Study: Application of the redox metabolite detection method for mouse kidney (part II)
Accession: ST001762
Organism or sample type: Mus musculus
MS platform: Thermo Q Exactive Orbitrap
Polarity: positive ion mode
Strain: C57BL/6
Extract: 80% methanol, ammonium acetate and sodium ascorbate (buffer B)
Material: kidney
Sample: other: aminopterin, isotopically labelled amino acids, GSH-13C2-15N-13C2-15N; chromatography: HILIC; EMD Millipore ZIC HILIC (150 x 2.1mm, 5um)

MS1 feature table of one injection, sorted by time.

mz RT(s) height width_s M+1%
149.058 579 3.7e5 15 -
250.051 579 3.0e5 22 -
361.101 579 2.8e5 13 -
361.059 579 2.7e5 12 -
523.147 579 2.5e5 9 -
317.083 579 2.3e5 12 -
86.060 579 2.3e5 19 -
439.142 579 2.2e5 15 -
545.130 579 2.1e5 15 -
275.160 579 2.1e5 12 -
226.038 579 2.0e5 19 -
339.077 579 2.0e5 13 -
87.044 579 1.9e5 16 -
118.086 579 1.8e5 16 -
567.112 579 1.6e5 10 -
249.096 579 1.5e5 12 -
355.042 579 1.5e5 13 -
131.034 579 1.5e5 12 -
261.156 579 1.4e5 13 -
266.123 579 1.3e5 12 -
314.182 579 1.2e5 12 -
568.185 579 1.1e5 21 -
502.096 579 1.0e5 9 -
125.096 579 1.0e5 39 -
176.055 579 9.7e4 22 -
347.156 579 9.2e4 27 -
464.374 579 9.0e4 148 -
471.104 579 8.8e4 13 -
792.589 579 7.8e4 19 -
524.078 579 7.7e4 7 -
285.090 579 7.5e4 10 -
425.145 579 5.8e4 7 -
180.062 579 5.5e4 6 -
182.190 579 5.1e4 52 -
288.105 581 2.7e5 10 -
288.119 581 2.4e5 19 -
339.066 581 1.8e5 13 -
480.114 581 1.4e5 13 -
301.150 581 1.3e5 21 -
470.144 581 1.3e5 13 -
562.094 581 1.3e5 15 -
211.056 581 1.2e5 13 -
589.093 581 9.3e4 7 -
186.007 581 9.3e4 12 -
110.057 581 9.0e4 19 -
370.004 581 7.8e4 6 -
228.111 581 7.5e4 10 -
101.060 581 6.4e4 25 -
371.101 581 5.4e4 27 -
310.176 581 5.4e4 13 -
304.016 581 5.1e4 9 -
261.121 581 4.4e4 12 -
317.095 582 1.8e5 10 -
152.049 582 1.8e5 12 -
204.018 582 1.1e5 16 -
316.022 582 8.3e4 9 -
100.076 582 7.9e4 147 -
703.574 582 6.2e4 27 -
169.086 582 5.2e4 13 -
222.079 584 3.4e5 13 -
475.083 584 2.9e5 12 -
120.065 584 2.2e5 30 -
379.238 584 2.0e5 326 -
407.080 584 1.7e5 10 -
429.062 584 1.7e5 12 -
152.032 584 1.7e5 10 -
118.056 584 1.5e5 10 -
401.063 584 1.4e5 12 -
548.116 584 1.0e5 9 -
250.188 584 8.0e4 47 -
136.064 584 7.9e4 18 -
280.162 584 7.4e4 25 -
570.098 584 6.5e4 7 -
421.322 584 6.4e4 45 -
758.221 584 5.9e4 21 -
276.001 584 5.4e4 9 -
425.045 585 4.2e5 16 -
353.108 585 3.4e5 10 -
497.065 585 1.5e5 12 -
294.040 585 1.3e5 13 -
427.151 585 1.3e5 15 -
346.197 585 1.3e5 19 -
385.085 585 1.3e5 12 -
333.117 585 1.2e5 13 -
375.090 585 1.1e5 9 -
668.156 585 1.0e5 7 -
342.019 585 9.8e4 15 -
284.085 585 9.6e4 7 -
73.065 585 9.0e4 7 -
156.027 585 8.4e4 15 -
690.138 585 8.3e4 7 -
546.167 585 7.0e4 7 -
461.086 585 6.8e4 9 -
164.128 585 6.7e4 66 -
423.045 585 5.9e4 6 -
407.068 585 5.2e4 9 -
211.169 585 5.0e4 39 -
130.087 585 4.8e4 23 -
130.061 587 9.8e4 16 -
249.108 587 8.4e4 12 -
